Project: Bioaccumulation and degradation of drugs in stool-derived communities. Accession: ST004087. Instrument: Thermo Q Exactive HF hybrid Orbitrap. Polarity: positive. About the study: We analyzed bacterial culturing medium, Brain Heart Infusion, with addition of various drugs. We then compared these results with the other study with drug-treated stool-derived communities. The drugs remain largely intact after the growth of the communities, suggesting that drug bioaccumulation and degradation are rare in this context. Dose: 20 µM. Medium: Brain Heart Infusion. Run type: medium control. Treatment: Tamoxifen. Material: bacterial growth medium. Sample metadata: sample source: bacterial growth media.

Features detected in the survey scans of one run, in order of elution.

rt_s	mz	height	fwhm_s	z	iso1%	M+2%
120	120.0657	5.8e5	9	-	-	-
120	271.1440	5.5e5	2	-	-	-
120	839.5221	5.3e5	2	-	-	-
120	215.1026	4.8e5	5	-	-	-
120	81.0452	4.4e5	2	-	-	-
120	119.0898	4.2e5	16	-	-	-
120	63.0377	4.1e5	2	-	-	-
120	327.0081	4.1e5	12	-	-	-
120	291.1160	4.1e5	2	-	-	-
120	137.1414	3.6e5	2	-	-	-
120	282.1335	3.5e5	3	-	-	-
120	495.3287	3.5e5	2	-	-	-
120	189.1023	3.4e5	2	-	-	-
121	518.2587	1.5e6	3	1	31	-
121	210.1125	1.2e6	3	-	-	-
121	273.1597	1.1e6	2	-	-	-
121	196.0968	1.1e6	2	-	-	-
121	333.1809	9.7e5	2	-	-	-
121	99.0556	8.7e5	2	-	-	-
121	241.1544	7.0e5	3	-	-	-
121	362.2105	6.7e5	2	-	-	-
121	588.4335	6.6e5	2	-	-	-
121	116.1072	4.9e5	12	-	-	-
121	283.1652	4.9e5	2	-	-	-
121	358.1871	4.9e5	1	-	-	-
121	534.2321	4.8e5	3	-	-	-
121	390.2232	4.8e5	4	-	-	-
121	124.0672	4.6e5	3	-	-	-
121	219.1240	4.6e5	2	-	-	-
121	301.1661	4.1e5	2	-	-	-
121	199.1189	4.0e5	2	-	-	-
121	263.1391	4.0e5	4	-	-	-
121	124.0700	3.2e5	2	-	-	-
121	567.2768	3.1e5	2	-	-	-
121	139.0866	4.4e6	2	1	10	-
121	740.4555	3.6e6	2	1	38	9
121	200.1030	2.7e6	3	1	11	-
121	247.1189	1.8e6	2	-	-	-
121	362.1934	1.4e6	3	-	-	-
121	671.4124	7.3e5	2	1	68	-
121	572.3450	7.0e5	2	-	-	-
121	429.3071	6.0e5	4	-	-	-
121	221.1284	5.8e5	3	-	-	-
121	217.1295	5.5e5	2	-	-	-
121	285.1241	4.1e5	3	-	-	-
121	871.4925	3.4e5	3	1	67	-
121	419.2149	2.8e6	2	-	-	-
121	239.1390	1.3e6	3	-	-	-
121	627.3170	1.1e6	2	1	40	-
121	374.1709	1.0e6	4	1	22	-
121	554.3297	8.6e5	5	-	-	-
121	310.1873	7.7e5	2	-	-	-
121	366.2250	6.9e5	2	-	-	-
121	607.3195	6.3e5	2	-	-	-
121	470.2612	3.6e5	7	-	-	-
122	197.1285	4.6e6	3	1	11	-
122	223.0937	4.3e6	2	-	-	-
122	489.3648	3.8e6	2	1	25	-
122	216.0979	2.6e6	4	1	10	-
122	303.2391	2.3e6	3	1	13	-
122	452.2505	1.7e6	5	1	19	-
122	61.2958	1.7e6	2	-	-	-
122	163.1230	1.2e6	2	-	-	-
122	61.2968	1.2e6	2	-	-	-
122	328.1656	1.2e6	2	1	21	-
122	246.1833	9.4e5	3	-	-	-
122	561.3134	8.9e5	2	-	-	-
122	127.0867	7.9e5	2	-	-	-
122	287.1422	7.9e5	7	-	-	-
122	267.1688	5.7e5	4	-	-	-
122	165.1135	4.9e5	3	-	-	-
122	113.0478	4.9e5	2	-	-	-
122	453.2822	4.6e5	2	-	-	-
122	199.1805	3.1e5	14	-	-	-
122	131.1179	1.8e6	4	-	-	-
122	584.3190	9.6e5	2	-	-	-
122	345.1105	7.8e5	3	-	-	-
122	531.3289	7.1e5	2	-	-	-
122	319.1848	5.1e5	3	-	-	-
122	692.3976	4.8e5	3	-	-	-
122	301.1548	4.6e5	2	-	-	-
122	717.4550	4.4e5	2	-	-	-
122	199.0714	4.3e5	5	-	-	-
122	259.1288	4.2e5	4	-	-	-
122	134.0325	3.3e5	2	-	-	-
122	152.0706	3.2e5	3	-	-	-
123	228.1706	1.2e6	3	-	-	-
123	348.1555	6.5e5	3	-	-	-
123	327.2390	6.4e5	3	-	-	-
123	644.4126	5.8e5	3	-	-	-
123	60.0579	5.3e5	3	-	-	-
123	240.1017	4.9e5	3	-	-	-
123	137.0709	4.2e5	3	-	-	-
123	540.3755	9.1e5	4	1	33	-
123	491.2866	6.2e5	5	-	-	-
123	166.1339	5.9e5	5	-	-	-
123	332.2079	5.7e5	2	-	-	-
123	244.0967	3.9e5	2	-	-	-
123	98.0603	3.4e5	3	-	-	-
123	385.2085	3.2e5	5	-	-	-
